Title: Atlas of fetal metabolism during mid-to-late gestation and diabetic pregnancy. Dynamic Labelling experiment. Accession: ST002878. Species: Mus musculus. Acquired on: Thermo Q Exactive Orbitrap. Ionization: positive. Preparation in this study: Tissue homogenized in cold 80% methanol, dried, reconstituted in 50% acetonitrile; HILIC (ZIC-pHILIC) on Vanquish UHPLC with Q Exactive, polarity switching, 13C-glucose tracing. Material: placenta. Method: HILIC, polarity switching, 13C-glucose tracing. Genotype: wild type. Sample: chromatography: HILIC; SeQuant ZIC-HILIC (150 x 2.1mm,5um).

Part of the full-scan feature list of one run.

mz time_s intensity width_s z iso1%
306.0800 354 2.4e5 19 1 11
117.0678 354 2.0e5 16 - -
116.0653 354 1.3e5 16 1 10
123.0440 357 3.6e5 10 1 16
189.1230 357 2.8e5 16 1 9
112.1123 360 4.6e6 29 1 8
115.0504 360 7.0e5 13 - -
133.0607 360 4.5e5 13 - -
90.0553 360 2.2e5 13 - -
182.0809 363 4.7e6 16 1 10
165.0542 363 2.3e6 13 1 10
136.0755 363 2.1e6 16 1 8
143.0814 363 8.9e5 13 - -
147.0438 363 3.9e5 16 - -
190.1435 363 2.6e5 13 - -
173.0917 363 1.5e5 13 - -
100.0760 363 1.3e5 19 - -
171.1125 366 8.3e5 75 1 9
118.1227 366 1.6e5 13 - -
162.1178 372 4.2e6 18 1 10
162.1034 372 2.0e6 19 - -
162.1012 372 1.0e6 18 - -
103.0392 372 8.1e5 15 - -
85.0257 372 1.2e5 15 - -
162.1121 375 8.3e8 18 1 8
163.1095 375 3.2e6 18 - -
323.2167 375 1.4e6 12 - -
102.0916 375 1.2e6 18 - -
321.2376 375 1.1e6 12 - -
160.1392 375 8.6e5 18 - -
85.0267 375 1.4e5 9 - -
112.1145 375 1.3e5 21 - -
160.1332 378 1.9e8 15 1 9
146.1174 378 2.5e7 15 1 8
161.1300 378 6.8e5 15 - -
101.0600 378 3.0e5 15 - -
166.0526 381 7.1e5 12 - -
149.0268 381 1.5e5 9 - -
175.1074 384 2.1e6 12 - -
144.1019 384 1.3e6 15 - -
104.0708 384 6.6e5 9 - -
112.0759 384 2.0e5 12 - -
129.0658 384 1.3e5 12 - -
112.1123 387 4.6e6 54 - -
385.1278 387 1.5e5 9 - -
276.1547 390 2.9e5 13 - -
239.1385 390 1.6e5 39 - -
214.0985 390 1.5e5 42 - -
118.0864 393 2.7e6 22 1 5
100.0760 393 3.7e5 16 1 6
247.0572 393 3.4e5 13 - -
212.1054 393 1.3e5 36 - -
193.0945 393 1.2e5 23 1 10
205.0681 397 3.2e5 17 1 6
250.0505 397 2.8e5 35 - -
259.0920 397 2.4e5 14 - -
168.0766 397 1.6e5 14 - -
234.0766 400 1.1e6 67 1 7
262.1281 400 3.1e5 14 - -
203.0524 400 2.0e5 17 1 6
233.0628 400 1.3e5 17 - -
406.1310 400 1.2e5 20 1 14
176.1280 404 1.2e6 14 1 8
102.0553 404 4.0e5 10 - -
263.0733 404 2.4e5 20 1 9
134.0811 404 2.3e5 14 - -
114.0915 404 1.8e5 124 1 8
148.0967 404 1.6e5 14 - -
248.1124 407 1.6e5 14 - -
282.1177 410 1.2e6 13 1 10
252.1073 410 1.0e6 13 1 10
304.0996 410 4.8e5 13 1 12
234.0967 410 3.1e5 17 1 11
129.0658 410 2.5e5 17 - -
314.0838 410 1.8e5 13 - -
288.1377 410 1.5e5 13 - -
258.1273 410 1.4e5 13 - -
188.1028 410 1.4e5 17 - -
212.0947 414 2.0e7 42 1 8
120.0656 414 1.2e7 17 1 5
102.0553 414 4.1e6 13 1 5
332.0943 414 1.7e6 13 1 13
74.0606 414 1.6e6 17 1 4
274.0910 414 1.6e6 13 1 12
310.1125 414 1.6e6 13 1 12
292.1020 414 9.3e5 13 1 12
79.0217 414 8.6e5 36 - -
191.1024 414 3.7e5 13 - -
641.1996 414 2.6e5 13 - -
348.0683 414 2.4e5 13 - -
543.1817 414 1.8e5 13 1 22
229.1178 414 1.6e5 42 1 12
84.0449 414 1.4e5 17 - -
95.0607 417 1.4e5 39 - -
156.0765 420 1.8e7 13 1 6
110.0715 420 5.4e6 13 - -
333.0854 420 3.5e5 13 1 12
290.1338 420 2.6e5 13 - -
157.0736 420 1.9e5 13 - -
178.0583 420 1.4e5 13 - -
132.0664 423 5.0e6 16 1 6
126.0212 423 6.6e5 16 - -
318.1285 423 2.0e5 13 - -
198.1234 427 4.7e6 15 1 10
154.1336 427 1.4e6 18 1 8
280.0911 427 1.1e6 12 - -
336.0864 427 3.4e5 18 1 12
86.0605 427 2.5e5 12 - -
469.1966 427 1.3e5 18 - -
258.1095 430 1.1e8 16 1 9
104.1072 430 3.3e6 16 1 4
133.0736 430 2.7e6 9 1 4
132.0708 430 1.4e6 13 - -
362.0826 430 7.1e5 16 1 10
284.1055 430 6.8e5 16 1 10
108.0114 430 5.8e5 19 - -
389.1785 430 3.8e5 13 - -
515.2120 430 3.7e5 13 - -
124.9987 430 3.0e5 16 - -
132.0848 430 2.5e5 19 - -
262.1020 430 2.2e5 13 - -
361.0865 430 2.1e5 16 - -
132.0863 430 2.0e5 16 - -
125.0002 430 1.7e5 18 - -
283.1090 430 1.4e5 16 - -
98.9835 430 1.2e5 13 - -
132.0766 433 2.6e8 16 1 0
133.0799 433 1.2e7 16 1 10
90.0553 433 7.4e6 16 1 4
114.0663 433 2.0e6 16 1 4
184.0730 433 5.9e5 16 - -
343.1636 433 3.9e5 16 - -
259.1076 433 3.5e5 18 - -
115.0504 433 2.6e5 16 - -
263.1458 433 2.2e5 12 - -
446.1580 433 1.8e5 16 - -
215.0691 433 1.8e5 12 - -
126.0220 436 3.9e7 12 1 2
230.0953 436 5.6e6 15 1 9
112.1122 436 4.3e6 269 - -
108.0116 436 1.7e6 9 - -
132.0711 436 1.2e6 19 - -
132.0807 436 1.2e6 19 - -
251.0360 436 1.2e6 12 - -
186.1056 436 8.3e5 15 1 8
129.0659 436 4.9e5 9 - -
501.0647 436 3.9e5 12 - -
626.0792 436 3.0e5 12 - -
127.0213 436 2.9e5 9 - -
167.0482 436 2.4e5 12 - -
376.0500 436 2.2e5 12 - -
876.1083 436 1.8e5 12 - -
148.0037 436 1.7e5 25 - -
751.0933 436 1.6e5 12 - -
309.1283 439 1.1e6 16 1 13
773.0751 439 2.6e5 19 - -
315.1484 439 1.5e5 13 - -
217.1291 439 1.4e5 13 - -
84.0448 442 2.4e6 10 1 4
110.0272 442 8.2e5 16 - -
523.0464 442 1.2e5 19 - -
130.0498 445 3.4e7 19 1 0
147.0762 445 3.2e7 19 1 0
131.0532 445 2.0e6 13 1 9
148.0795 445 1.9e6 19 1 8
101.0712 445 1.1e6 19 1 4
189.1230 445 1.7e5 16 - -
146.0923 448 3.1e6 13 1 5
169.0581 448 6.1e5 13 - -
171.0761 448 3.0e5 19 1 9
148.0732 448 2.5e5 19 - -
151.0474 448 1.9e5 13 - -
130.0540 448 1.5e5 13 - -
147.0812 448 1.5e5 16 - -
152.0315 448 1.3e5 10 - -
131.0531 452 1.9e6 22 1 10
160.1078 452 4.8e5 16 - -
370.0513 452 2.3e5 16 - -
123.0553 452 2.1e5 10 - -
348.0695 455 3.6e6 19 1 10
84.0449 455 1.1e6 10 - -
133.0606 455 8.0e5 23 1 4
190.1183 455 3.5e5 29 1 8
173.0918 455 1.5e5 16 - -
155.0425 455 1.4e5 16 - -
664.1148 458 2.5e6 16 1 23
156.0766 458 9.2e5 28 - -
162.1122 458 8.4e5 57 - -
559.1568 458 7.2e5 16 1 20
332.5610 458 3.5e5 16 2 25
136.0616 458 2.2e5 23 - -
426.0465 458 1.8e5 19 1 15
123.0553 461 1.3e6 16 1 7
79.0217 461 1.1e6 66 - -
282.2785 461 7.1e5 13 1 18
90.0554 461 3.8e5 16 - -
280.2629 461 1.6e5 13 - -
320.2173 461 1.3e5 16 1 20
542.0673 461 1.3e5 16 - -
288.0741 464 2.9e6 19 1 9
